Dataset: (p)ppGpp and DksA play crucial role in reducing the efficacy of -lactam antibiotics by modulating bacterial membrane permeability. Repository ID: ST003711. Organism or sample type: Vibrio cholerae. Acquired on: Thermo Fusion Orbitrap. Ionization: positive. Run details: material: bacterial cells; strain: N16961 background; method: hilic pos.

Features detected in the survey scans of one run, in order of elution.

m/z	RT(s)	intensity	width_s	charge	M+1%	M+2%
848.5538	17	5.9e3	43	-	-	-
860.5337	22	7.6e3	25	-	-	-
538.1626	24	6.4e3	21	-	-	-
770.3040	26	5.8e3	23	-	-	-
331.7618	29	6.5e3	28	-	-	-
140.1070	31	7.0e3	20	-	-	-
955.1979	31	6.3e3	32	-	-	-
323.2986	33	6.4e3	30	-	-	-
89.0598	35	6.3e3	35	-	-	-
388.3422	35	6.1e3	25	-	-	-
226.1802	36	6.1e3	41	-	-	-
446.5909	38	5.8e3	12	-	-	-
891.4488	40	5.7e3	20	-	-	-
388.7314	42	6.2e3	39	-	-	-
299.0540	42	6.2e3	11	-	-	-
629.4895	43	7.1e3	18	-	-	-
555.5568	43	6.2e3	14	-	-	-
112.0506	45	7.3e3	9	-	-	-
205.0859	45	6.7e3	27	-	-	-
199.2056	45	5.8e3	30	-	-	-
113.0598	45	5.7e3	14	-	-	-
111.0554	47	5.8e3	43	-	-	-
732.5539	54	7.2e4	5	-	-	-
389.0948	54	4.5e4	5	-	-	-
692.5230	54	3.7e4	5	-	-	-
718.5389	54	3.4e4	5	-	-	-
780.5384	54	3.1e4	5	-	-	-
683.4627	54	3.1e4	5	-	-	-
357.2403	54	2.5e4	7	-	-	-
424.3634	56	8.2e4	7	-	-	-
481.2234	56	6.5e4	5	-	-	-
452.3947	56	4.9e4	7	-	-	-
708.5170	56	2.6e4	7	-	-	-
603.5348	58	7.2e4	9	-	-	-
762.5274	58	4.5e4	7	-	-	-
563.5035	58	4.5e4	7	-	-	-
750.5263	58	4.4e4	7	-	-	-
589.5190	58	4.3e4	9	-	-	-
777.5387	58	4.0e4	9	-	-	-
732.5187	58	3.5e4	9	-	-	-
